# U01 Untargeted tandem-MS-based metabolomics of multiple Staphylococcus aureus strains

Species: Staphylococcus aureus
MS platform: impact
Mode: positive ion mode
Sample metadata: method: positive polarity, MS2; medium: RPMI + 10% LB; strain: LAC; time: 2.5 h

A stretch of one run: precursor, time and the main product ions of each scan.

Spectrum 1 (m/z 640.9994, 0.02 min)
270.998 56
283.005 79
313.194 57
332.847 61
393.974 68
434.888 63
602.022 100
603.016 62
622.025 67
634.680 72

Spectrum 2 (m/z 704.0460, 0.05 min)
242.041 5
500.836 5
602.033 6
607.890 6
644.009 100
644.903 5
645.013 16
677.985 5

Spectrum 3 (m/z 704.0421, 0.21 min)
289.917 4
326.977 4
328.042 6
348.091 5
364.003 5
413.015 4
508.717 4
515.266 4
582.020 5
600.591 4
602.029 35
622.041 6
644.013 100
645.022 11
670.008 5
686.001 5
688.003 4
690.009 6

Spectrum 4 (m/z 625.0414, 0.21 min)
331.953 2
393.971 3
413.976 2
455.986 3
475.992 4
477.990 4
540.006 13
541.009 4
558.017 4
622.029 100
623.033 34

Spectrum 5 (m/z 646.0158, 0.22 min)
191.075 18
192.071 5
219.083 6
220.086 5
226.945 9
238.070 9
278.901 4
288.919 4
288.942 5
289.933 6
305.056 18
321.037 5
327.051 8
373.046 13
390.025 4
427.151 8
440.964 5
644.007 100

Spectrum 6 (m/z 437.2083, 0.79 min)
86.098 6
110.070 61
111.074 5
136.074 58
137.077 3
141.063 3
156.075 98
157.079 6
169.062 4
203.102 100
204.105 8
207.111 21
208.112 4
235.110 3
247.156 5
251.146 3
391.211 7
419.200 6

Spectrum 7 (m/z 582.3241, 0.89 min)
84.080 5
129.066 6
129.101 100
130.104 8
212.104 5
215.138 63
216.142 6
226.155 3
240.099 8
240.134 28
241.135 4
254.151 4
343.233 11
351.165 12
368.195 9
465.245 12
466.251 3
582.326 74

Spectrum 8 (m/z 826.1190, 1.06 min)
188.069 35
189.073 4
205.095 9
622.028 100
623.031 14

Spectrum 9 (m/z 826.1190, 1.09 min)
146.060 3
188.070 34
189.073 4
205.096 9
622.030 100
623.031 14

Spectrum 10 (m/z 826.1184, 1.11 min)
146.059 3
188.070 34
189.074 5
205.096 9
622.030 100
623.030 12

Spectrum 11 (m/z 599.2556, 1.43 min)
136.073 5
178.079 5
188.089 11
201.124 4
203.069 4
203.104 100
204.102 7
207.112 7
208.113 4
231.104 4
244.102 4
249.121 21
262.138 5
277.119 6
312.148 4
333.147 17
366.168 8
479.221 6

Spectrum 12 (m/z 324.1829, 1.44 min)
84.046 9
84.083 7
103.052 10
110.073 12
120.078 100
121.086 11
129.102 17
131.094 7
131.120 8
153.098 8
155.083 9
167.089 9
180.119 8
181.099 7
208.099 10
216.147 8
223.107 18
273.137 7

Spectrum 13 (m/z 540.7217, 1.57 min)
102.051 13
127.050 10
130.050 10
147.076 31
156.100 14
185.057 14
185.088 9
189.087 18
199.072 12
201.124 100
202.122 9
217.079 14
227.064 10
229.120 20
245.115 9
262.101 17
263.111 9
286.104 9

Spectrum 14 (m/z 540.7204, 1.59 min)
129.101 10
130.047 28
145.065 11
147.077 35
156.099 25
171.075 18
181.062 10
185.055 14
189.087 15
199.072 15
201.124 100
217.082 10
227.070 12
229.119 11
245.078 18
274.108 11
282.116 10
342.165 13

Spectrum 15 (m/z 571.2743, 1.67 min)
129.102 13
187.107 98
188.111 12
199.108 41
215.139 8
216.097 13
217.132 10
227.103 100
234.108 17
258.110 20
268.095 55
269.095 15
286.102 16
330.163 8
340.190 15
347.189 9
367.160 17
455.214 17

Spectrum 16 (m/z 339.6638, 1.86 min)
110.073 6
130.049 10
134.069 9
155.091 5
165.073 4
180.072 6
189.073 6
190.061 16
193.070 6
217.071 10
219.066 4
227.104 7
235.082 100
236.083 10
294.128 11
304.102 30
305.098 8
322.114 21

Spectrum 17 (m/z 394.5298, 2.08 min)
110.070 48
129.063 13
129.103 22
130.051 16
167.120 13
178.132 30
179.133 11
187.104 10
223.154 100
239.152 12
240.132 13
251.150 40
252.152 12
355.165 14
361.200 30
376.182 10
379.203 10
386.208 17

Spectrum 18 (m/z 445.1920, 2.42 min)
104.051 29
130.049 66
140.071 15
147.075 43
173.130 17
183.150 98
201.122 21
211.145 36
215.140 100
216.139 14
219.137 14
227.105 15
229.095 20
241.080 21
244.136 14
316.186 30
342.184 30
343.188 20

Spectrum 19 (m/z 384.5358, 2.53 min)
101.070 17
110.070 100
155.091 43
181.095 8
183.149 11
207.122 20
208.108 9
217.116 17
235.118 35
237.123 18
248.111 8
249.097 29
259.133 33
266.123 76
267.125 12
315.150 11
345.165 11
363.176 29

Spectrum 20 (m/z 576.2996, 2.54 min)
110.071 13
155.091 14
217.117 83
218.121 9
226.119 9
235.118 28
249.098 10
259.133 14
266.124 38
314.171 100
315.160 15
331.161 13
363.177 35
419.721 11
420.219 9
428.214 16
500.237 14
573.319 10

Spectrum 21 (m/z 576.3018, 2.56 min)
110.071 17
155.092 18
217.120 73
218.123 9
226.118 14
235.118 35
245.128 11
249.098 13
259.134 15
266.124 40
314.172 100
315.175 20
331.163 15
363.178 40
419.721 10
428.215 27
500.237 13
573.316 15

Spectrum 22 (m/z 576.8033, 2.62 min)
110.071 15
155.094 14
217.121 89
218.122 11
226.117 13
235.118 33
245.127 11
249.097 11
259.133 12
266.125 44
314.171 100
315.175 22
331.159 19
363.179 38
419.719 13
428.216 32
500.234 18
573.315 15

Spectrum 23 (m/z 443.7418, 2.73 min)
110.071 18
166.059 21
183.146 7
201.122 12
207.126 22
209.094 8
215.133 8
217.116 73
235.117 100
236.120 13
248.113 9
266.122 15
276.104 16
294.117 14
314.170 41
339.194 7
363.174 42
391.170 14

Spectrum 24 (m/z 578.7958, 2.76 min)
110.071 10
209.091 9
217.117 100
218.124 8
226.118 11
235.120 16
266.124 11
314.171 26
315.173 6
331.161 5
337.149 7
354.174 7
363.176 11
429.219 5
469.204 6
573.318 5
576.288 5
578.793 9

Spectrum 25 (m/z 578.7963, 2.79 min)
203.102 7
209.092 8
217.118 100
218.121 7
226.118 14
231.094 10
235.118 10
243.138 7
244.129 16
245.130 6
266.124 11
314.168 36
315.172 7
337.151 9
363.175 14
429.216 7
576.284 7
578.792 8

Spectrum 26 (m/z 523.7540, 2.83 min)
110.070 16
129.102 28
133.059 13
182.045 5
198.122 9
199.108 6
203.101 6
213.128 6
216.098 6
217.116 100
218.122 8
227.111 8
244.091 9
244.127 22
314.168 9
355.163 7
456.207 5
490.282 5

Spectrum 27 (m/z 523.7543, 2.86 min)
110.071 51
129.102 21
133.058 20
170.043 12
198.123 12
217.118 100
218.122 17
226.117 12
227.115 45
244.127 14
259.095 11
265.118 11
314.172 22
348.150 14
376.148 42
394.158 83
429.196 11
436.186 11

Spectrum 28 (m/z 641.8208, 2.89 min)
217.117 68
218.121 7
235.118 29
266.119 12
269.105 32
302.147 8
314.170 100
315.173 17
363.178 25
380.167 20
380.671 8
391.175 12
397.165 27
428.698 10
485.243 7
573.308 10
631.274 7
641.822 10

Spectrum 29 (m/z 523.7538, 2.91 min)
84.082 6
110.070 14
129.101 20
133.060 10
199.110 6
201.124 13
209.096 6
217.117 100
218.119 8
226.116 12
227.113 16
229.117 5
231.096 10
244.092 16
244.127 13
245.112 18
359.118 5
487.213 5

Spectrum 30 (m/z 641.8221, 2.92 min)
211.142 8
212.102 15
217.117 77
235.117 14
244.132 15
266.126 16
269.103 26
314.168 100
315.171 14
316.138 9
324.657 8
363.177 13
380.168 31
380.670 17
397.163 27
485.238 10
573.311 8
641.816 7

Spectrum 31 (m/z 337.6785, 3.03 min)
84.042 6
107.048 5
110.072 7
119.050 6
130.048 46
136.075 53
143.117 57
144.123 4
147.075 65
162.088 4
171.111 10
227.104 32
228.110 6
233.128 76
234.133 8
244.129 100
245.131 15
261.124 12

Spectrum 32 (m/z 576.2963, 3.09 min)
127.084 43
175.089 96
183.148 34
201.124 23
203.083 44
217.082 29
217.127 66
226.118 25
235.117 22
245.076 22
245.128 41
247.127 31
314.170 50
331.160 53
363.178 20
428.211 100
573.312 25
574.316 21

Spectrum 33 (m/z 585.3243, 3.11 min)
148.058 12
197.126 23
198.125 12
199.109 30
214.154 14
225.122 16
226.118 100
227.102 58
229.116 30
229.153 13
242.150 15
339.205 15
344.183 97
345.184 16
371.187 15
469.227 16
486.255 43
585.326 50

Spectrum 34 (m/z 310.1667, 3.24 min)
84.080 30
102.047 8
104.053 18
120.079 36
121.087 13
129.102 56
130.088 27
147.112 32
181.095 13
202.095 8
217.132 57
218.135 23
226.156 41
244.164 100
245.126 28
245.169 13
251.118 10
300.165 36

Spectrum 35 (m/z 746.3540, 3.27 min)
217.131 32
226.156 9
244.165 65
245.129 8
245.167 11
259.076 11
292.133 7
328.133 7
356.130 10
391.238 6
411.203 7
475.206 9
488.289 15
503.193 7
682.355 62
683.360 29
684.361 6
746.357 100

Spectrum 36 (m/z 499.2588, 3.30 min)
110.070 18
155.092 9
181.096 10
191.080 25
217.118 87
218.120 12
266.125 19
296.158 9
314.171 53
318.154 10
346.150 56
347.156 9
363.178 46
364.178 10
446.214 30
447.215 8
474.210 100
475.212 24

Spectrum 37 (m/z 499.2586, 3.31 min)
110.070 19
155.092 11
181.096 14
191.080 25
199.107 9
209.092 12
217.117 100
218.119 10
266.122 22
314.170 57
318.154 12
346.150 59
347.154 11
363.177 59
364.177 10
446.213 35
474.209 88
475.211 22

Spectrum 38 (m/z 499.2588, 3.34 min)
110.071 17
129.103 14
155.092 13
181.097 17
191.081 23
195.111 11
217.118 100
240.133 16
266.124 22
314.170 51
318.156 11
346.150 50
363.176 65
364.178 12
387.200 16
446.219 28
474.209 89
475.209 29

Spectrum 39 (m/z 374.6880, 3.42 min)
102.053 6
104.052 10
120.080 17
122.058 11
129.101 11
130.086 21
140.069 11
147.112 36
167.080 94
168.085 10
185.091 45
217.132 38
218.135 6
226.153 16
233.094 17
244.164 100
245.127 10
245.167 14

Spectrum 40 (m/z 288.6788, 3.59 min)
86.098 3
93.041 6
95.058 7
96.060 3
107.059 3
110.071 100
111.074 8
116.071 21
138.066 3
178.134 48
179.137 11
181.105 3
206.127 9
223.155 55
224.158 7
234.119 3
251.150 26
252.152 3

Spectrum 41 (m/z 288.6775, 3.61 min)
83.057 4
93.046 6
95.059 5
110.070 100
111.073 6
116.070 20
138.070 3
155.095 2
161.106 2
178.133 57
179.134 8
181.106 3
183.147 2
206.129 3
223.156 56
224.157 6
251.151 16
252.091 2

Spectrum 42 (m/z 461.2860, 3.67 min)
98.060 7
110.068 5
126.053 7
157.097 3
169.132 15
170.136 5
178.134 4
183.147 3
197.125 15
223.154 5
229.153 17
251.144 5
263.137 100
264.142 24
348.187 9
360.190 62
361.194 21
362.194 3

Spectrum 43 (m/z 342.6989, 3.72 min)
86.096 14
107.047 4
115.083 4
129.063 3
133.059 5
183.148 5
197.129 4
211.138 5
213.087 17
215.137 100
216.141 14
225.121 4
229.159 5
230.112 15
243.132 90
244.138 12
245.127 4
334.232 3

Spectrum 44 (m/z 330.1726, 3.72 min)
84.043 12
110.073 16
116.066 17
120.080 36
141.102 42
143.115 40
148.063 15
169.095 29
171.110 23
179.089 14
217.132 81
218.135 17
225.096 20
227.100 13
245.113 100
245.162 12
246.116 22
268.163 17

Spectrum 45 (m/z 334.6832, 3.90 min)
98.024 16
110.069 18
120.077 20
125.069 31
141.104 20
156.101 61
166.083 17
167.079 100
184.105 62
195.076 32
201.122 74
202.126 26
212.101 43
229.156 60
239.140 29
263.144 16
267.133 22
309.138 37

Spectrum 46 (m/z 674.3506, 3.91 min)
120.079 15
198.123 16
212.103 14
217.134 98
218.135 21
226.120 50
229.153 22
230.114 14
244.128 25
245.126 73
323.165 16
428.210 16
430.232 63
431.235 20
527.282 100
528.286 30
529.286 14
674.357 93

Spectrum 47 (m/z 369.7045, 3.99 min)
110.069 37
116.072 43
134.071 15
152.081 100
155.080 13
178.133 18
183.149 14
202.133 15
218.127 13
223.158 18
236.103 80
247.152 33
251.145 16
254.110 27
264.097 35
265.167 14
293.158 32
349.188 34

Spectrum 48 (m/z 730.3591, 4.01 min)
129.101 5
147.112 8
167.080 2
217.133 21
218.136 3
226.155 14
243.080 2
244.165 88
245.129 4
245.169 11
340.132 17
341.136 2
391.234 4
459.208 4
487.203 3
488.288 12
489.291 4
730.364 100

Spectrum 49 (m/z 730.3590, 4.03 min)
129.101 6
147.112 11
167.081 2
217.133 26
218.136 3
226.155 16
244.166 100
245.129 4
245.168 14
340.133 22
341.135 4
391.235 5
459.207 5
487.204 4
488.289 14
489.294 4
730.362 96

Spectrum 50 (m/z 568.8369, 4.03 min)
115.086 4
129.101 7
133.060 6
169.130 8
197.127 6
198.124 8
213.085 21
226.119 40
227.122 5
230.112 100
231.116 14
243.135 9
339.201 18
340.204 4
371.189 5
440.252 5
468.245 35
469.249 9

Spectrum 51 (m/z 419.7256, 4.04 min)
120.081 8
127.085 15
133.061 10
155.080 91
183.147 64
213.086 26
217.133 71
218.137 9
230.112 100
231.116 8
240.170 21
245.127 33
252.133 42
302.151 9
337.222 45
338.222 8
365.220 16
399.202 29

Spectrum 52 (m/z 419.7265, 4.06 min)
127.086 17
133.059 12
155.080 100
156.082 8
183.148 55
213.086 30
217.133 56
218.137 11
230.113 75
231.116 8
240.168 19
245.128 32
252.134 27
302.148 8
337.223 34
338.225 9
365.217 12
399.203 19

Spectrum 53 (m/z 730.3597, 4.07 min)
129.101 6
147.112 14
167.081 4
217.134 28
218.137 5
226.156 21
230.111 6
244.124 5
244.165 99
245.129 6
245.166 12
340.135 22
391.236 6
428.212 4
459.208 5
488.290 11
489.292 5
730.365 100

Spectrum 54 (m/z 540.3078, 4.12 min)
141.100 7
155.117 18
183.113 10
183.148 15
195.114 7
200.138 71
201.143 7
211.142 14
215.138 100
216.142 11
228.134 7
294.182 7
308.195 16
312.189 8
391.234 9
409.244 15
426.273 9
537.303 13

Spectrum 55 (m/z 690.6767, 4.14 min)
120.080 21
212.140 17
226.119 26
269.106 30
278.150 28
296.160 27
323.173 24
331.159 60
367.236 22
380.171 31
397.168 18
428.213 100
429.216 28
485.237 25
623.814 16
673.341 29
682.348 31
682.852 18

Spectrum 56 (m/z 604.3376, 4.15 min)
130.047 17
147.076 36
173.126 39
183.147 18
195.113 14
198.121 19
211.145 13
226.118 37
229.150 14
231.098 13
248.121 45
308.195 16
340.159 65
425.249 18
453.249 38
458.262 26
555.312 100
556.318 25

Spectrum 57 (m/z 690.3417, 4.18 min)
120.081 17
195.112 23
212.137 21
226.115 27
229.152 36
235.119 23
244.129 20
269.108 24
296.161 28
331.161 62
363.175 28
380.165 27
395.231 19
397.163 17
428.211 100
429.216 42
526.269 15
682.852 15

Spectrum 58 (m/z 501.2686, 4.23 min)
127.085 24
136.075 50
137.077 11
155.079 23
169.133 55
181.094 46
197.127 35
215.138 100
216.143 13
226.117 18
230.112 35
254.148 12
258.104 21
272.159 29
292.129 31
310.211 12
421.167 12
468.243 15

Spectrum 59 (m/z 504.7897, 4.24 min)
133.059 14
169.131 13
197.127 16
198.121 12
213.085 36
214.155 8
215.137 10
226.117 72
230.113 100
231.115 10
307.173 10
325.187 16
339.200 22
340.200 8
410.273 8
438.272 19
468.245 44
469.251 11

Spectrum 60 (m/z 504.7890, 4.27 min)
101.073 10
133.059 11
136.075 13
197.126 24
198.123 26
213.089 27
215.139 26
226.118 69
229.152 9
230.113 100
231.114 18
242.147 10
243.134 16
325.183 18
339.202 27
353.188 9
438.277 11
468.252 30

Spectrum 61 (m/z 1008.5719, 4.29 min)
213.120 9
226.115 8
230.110 11
329.182 6
339.201 16
341.178 9
410.276 8
468.236 7
468.256 7
567.312 22
581.327 17
652.404 9
680.395 47
681.398 22
779.463 95
780.463 30
781.475 11
1008.575 100

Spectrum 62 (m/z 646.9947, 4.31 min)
110.071 28
120.079 64
155.088 37
198.122 32
226.120 65
234.106 34
266.122 32
278.146 38
296.160 41
331.157 99
363.177 56
395.229 42
420.224 38
428.214 100
558.293 32
616.828 30
628.295 34
645.312 32

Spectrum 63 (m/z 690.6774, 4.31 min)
120.079 24
195.112 21
226.118 26
235.116 21
269.106 28
278.147 23
296.161 23
323.171 22
331.162 48
363.175 16
380.171 21
397.164 28
428.214 100
429.213 17
485.241 16
632.820 17
673.343 22
682.351 16

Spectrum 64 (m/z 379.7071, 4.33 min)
118.085 9
120.078 19
141.101 9
143.115 24
169.096 20
169.132 10
171.112 17
183.112 15
197.127 8
199.107 30
217.133 100
218.137 12
227.102 30
229.118 25
245.127 40
268.165 14
326.172 9
344.183 10

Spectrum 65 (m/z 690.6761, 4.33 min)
120.079 33
195.113 25
217.133 22
226.116 21
269.105 39
278.149 26
296.161 23
323.172 36
331.162 54
344.178 24
380.172 25
395.229 26
397.165 21
428.213 100
429.217 23
485.241 23
526.274 20
682.348 20

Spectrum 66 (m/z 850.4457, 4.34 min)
167.079 7
183.149 11
201.139 34
229.130 17
229.156 8
230.111 41
257.129 78
258.130 7
349.229 13
360.193 8
377.212 8
411.199 22
412.203 9
593.347 25
594.348 6
621.338 62
622.346 25
850.450 100

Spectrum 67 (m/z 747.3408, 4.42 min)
129.102 6
147.111 6
217.132 4
226.154 12
229.152 3
232.062 4
244.127 5
244.165 99
245.125 6
245.167 12
260.056 4
329.115 4
331.164 3
357.110 33
358.113 6
488.286 5
504.180 4
747.339 100

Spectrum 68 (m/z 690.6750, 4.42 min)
195.113 27
211.144 36
217.136 26
226.117 44
229.154 75
245.128 36
249.101 23
269.107 39
296.163 22
323.171 25
331.162 38
360.192 32
362.185 25
380.673 22
397.166 23
428.212 100
573.318 25
682.851 22

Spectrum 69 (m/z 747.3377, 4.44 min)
129.101 6
147.112 10
217.133 7
226.156 11
229.152 3
232.065 3
244.165 99
245.133 4
245.168 12
246.171 3
260.059 5
329.117 5
357.110 30
358.116 6
391.229 5
488.284 5
504.180 6
747.339 100

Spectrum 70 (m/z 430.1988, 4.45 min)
129.095 15
167.080 16
169.132 12
217.130 25
221.102 12
241.078 12
245.134 12
260.133 14
287.159 22
310.156 38
316.140 30
330.137 20
330.157 17
380.664 100
381.163 53
407.196 16
423.199 14
430.196 32

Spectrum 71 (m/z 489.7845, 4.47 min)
115.086 14
116.068 14
173.127 44
198.124 11
201.119 11
226.116 75
227.124 10
229.153 100
230.156 19
326.205 71
327.207 9
340.160 82
341.166 13
425.244 15
436.217 10
437.214 10
453.245 18
454.241 10

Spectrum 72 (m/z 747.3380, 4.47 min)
129.102 6
147.111 12
195.113 6
211.144 6
217.129 9
226.150 24
229.163 7
230.114 6
232.067 11
244.164 91
245.169 18
260.063 5
357.111 27
358.112 13
488.287 6
622.031 5
745.344 7
747.337 100

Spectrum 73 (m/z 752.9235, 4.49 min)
173.126 8
215.138 100
216.140 11
226.117 23
230.112 12
316.185 17
340.160 39
425.248 14
453.246 34
522.262 10
537.303 11
540.273 9
635.346 10
636.343 10
638.348 21
639.360 8
653.361 30
654.364 9

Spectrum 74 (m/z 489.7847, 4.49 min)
115.087 11
116.071 10
134.068 15
173.126 44
198.121 15
206.088 10
226.118 61
229.153 100
230.157 24
247.157 19
275.149 11
323.139 13
326.208 58
340.160 51
341.162 10
425.249 15
453.239 27
454.250 11
